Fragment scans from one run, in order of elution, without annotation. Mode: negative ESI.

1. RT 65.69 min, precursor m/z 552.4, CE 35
**dominant** 222.0, 456.3, 516.1
**intermediate** 203.8, 219.9, 505.9, 508.4, 514.0, 533.1
**minor** 179.7, 458.0, 462.8, 480.5, 534.0

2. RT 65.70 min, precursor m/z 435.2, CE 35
**dominant** 371.2, 389.2, 417.1
**intermediate** 259.1, 261.2, 335.1, 353.3, 367.3, 391.3, 398.1, 399.3, 418.1, 420.6
**minor** 323.2

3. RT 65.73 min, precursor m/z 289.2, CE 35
**dominant** 271.2
**minor** 273.2

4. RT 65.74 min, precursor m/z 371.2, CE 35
**dominant** 353.3
**intermediate** 335.4
**minor** 257.1, 273.2, 309.2, 324.9, 327.4, 329.0, 355.4

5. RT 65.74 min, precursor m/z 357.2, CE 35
**dominant** 339.3
**intermediate** 323.4, 341.3
**minor** 215.1, 243.2, 285.4, 295.4, 297.3, 299.2, 311.1, 313.3, 320.7, 321.4, 338.3

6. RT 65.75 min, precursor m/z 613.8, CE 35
**dominant** 567.4, 581.5, 595.2, 595.9
**intermediate** 313.1, 393.1, 539.0, 545.4, 563.7, 568.4, 577.2, 583.8, 590.3, 593.2

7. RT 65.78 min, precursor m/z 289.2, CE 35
**dominant** 271.2
**minor** 273.2

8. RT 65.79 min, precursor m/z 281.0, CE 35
**dominant** 263.1, 265.1
**intermediate** 236.8, 237.4, 245.1
**minor** 182.9, 185.0, 209.1, 210.8, 222.3, 235.1, 238.4, 242.9, 246.1

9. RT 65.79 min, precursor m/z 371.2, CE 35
**dominant** 353.3
**intermediate** 325.2, 335.3
**minor** 255.2, 270.8, 297.2, 299.1, 310.9, 313.4, 327.1, 336.0, 337.0, 339.3, 355.4

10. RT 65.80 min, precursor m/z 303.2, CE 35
**dominant** 285.3
**minor** 223.3, 267.2, 287.2

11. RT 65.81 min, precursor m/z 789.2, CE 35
**dominant** 701.4
**intermediate** 419.3, 458.2, 554.6, 681.1, 702.5, 720.7, 746.4, 758.5, 770.7, 771.5, 772.6, 785.0
**minor** 673.4

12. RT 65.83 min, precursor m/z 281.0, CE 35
**dominant** 237.1, 263.1, 265.0
**intermediate** 193.2, 235.2, 244.9
**minor** 131.1, 183.2, 185.1, 213.1, 219.1, 239.2, 258.0, 264.0

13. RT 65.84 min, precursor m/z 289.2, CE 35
**dominant** 271.2
**minor** 245.2, 273.2

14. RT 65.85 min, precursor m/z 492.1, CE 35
**dominant** 454.3, 456.3
**intermediate** 445.4, 455.3
**minor** 271.2, 401.2, 403.5, 446.6, 447.6, 457.4, 474.0, 482.7

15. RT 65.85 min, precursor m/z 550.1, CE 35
**dominant** 221.8, 456.3, 516.0
**intermediate** 219.9, 506.0, 513.8, 535.1
**minor** 201.8, 342.2, 454.7, 476.2, 484.6, 490.7, 514.6

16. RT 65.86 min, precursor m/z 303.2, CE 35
**dominant** 285.2
**minor** 259.2, 287.4

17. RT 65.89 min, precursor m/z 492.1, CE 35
**dominant** 454.3, 456.2
**intermediate** 445.3, 455.3
**minor** 202.9, 254.1, 353.3, 402.2, 430.7, 446.2, 448.2, 457.3, 474.3, 475.0

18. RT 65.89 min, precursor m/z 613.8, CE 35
**dominant** 518.7, 591.2, 595.2
**intermediate** 300.9, 479.3, 482.2, 537.3, 539.4, 544.8, 567.2, 575.0, 576.9, 593.7, 599.0

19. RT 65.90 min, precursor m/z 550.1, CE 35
**dominant** 221.9, 455.6, 456.2, 505.3, 515.8, 516.5, 533.8
**intermediate** 203.8, 219.9, 506.9, 508.3, 514.3, 519.4, 521.1

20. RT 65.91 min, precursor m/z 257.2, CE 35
**dominant** 213.2, 239.2, 241.2
**intermediate** 195.2, 197.1, 221.0
**minor** 74.8, 92.9, 179.1, 211.2, 219.9, 223.3, 237.0, 239.9

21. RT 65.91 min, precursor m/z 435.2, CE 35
**dominant** 389.4, 399.0, 417.2
**intermediate** 287.1, 318.9, 335.3, 361.4, 370.2, 391.1, 391.9, 398.0, 400.3, 407.1, 415.5

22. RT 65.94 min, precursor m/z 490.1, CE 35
**dominant** 454.3
**minor** 359.2, 400.2, 445.6, 455.3, 472.5, 480.8

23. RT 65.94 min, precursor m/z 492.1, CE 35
**dominant** 454.2, 456.3
**intermediate** 445.4, 455.5
**minor** 199.2, 396.5, 403.3, 446.2, 448.0, 457.3, 463.8, 464.6, 474.3, 483.3

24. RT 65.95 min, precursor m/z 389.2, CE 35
**dominant** 371.2
**intermediate** 247.1, 289.5, 301.2, 343.3, 353.2, 372.3
**minor** 136.9, 261.1, 275.3, 317.5, 335.4, 346.1, 351.4

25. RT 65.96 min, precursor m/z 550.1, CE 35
**dominant** 221.8, 456.3, 515.7
**intermediate** 219.9, 445.6, 453.1, 454.5, 458.4, 505.1, 506.2, 513.8, 514.4, 516.4, 537.2

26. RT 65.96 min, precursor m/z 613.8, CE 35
**dominant** 522.9, 567.3, 570.1, 575.4, 578.3, 595.0
**intermediate** 435.2, 459.3, 483.4, 484.9, 507.7, 568.2, 577.3, 614.1

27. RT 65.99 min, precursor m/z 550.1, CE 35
**dominant** 219.8, 454.3, 514.3
**intermediate** 201.9, 532.7
**minor** 346.4, 369.6, 487.5, 503.4, 504.1, 505.3, 512.1, 513.7, 531.8

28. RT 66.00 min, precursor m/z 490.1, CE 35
**dominant** 454.3
**minor** 361.3, 371.3, 394.3, 443.7, 444.6, 452.2, 453.6, 471.8

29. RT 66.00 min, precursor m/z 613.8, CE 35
**dominant** 339.2, 411.6, 578.0, 595.1, 596.8
**intermediate** 415.2, 436.9, 524.1, 541.6, 553.2, 567.1, 568.6, 569.7, 586.7

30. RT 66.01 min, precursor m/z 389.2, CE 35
**dominant** 343.1, 371.5
**intermediate** 136.9, 247.1, 275.2, 329.2, 347.1, 353.3, 370.9
**minor** 219.3, 261.3, 289.4, 293.3, 345.1

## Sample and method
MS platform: LTQ-FT (Thermo Fisher Scientific)
Sample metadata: a blank or control run
Project: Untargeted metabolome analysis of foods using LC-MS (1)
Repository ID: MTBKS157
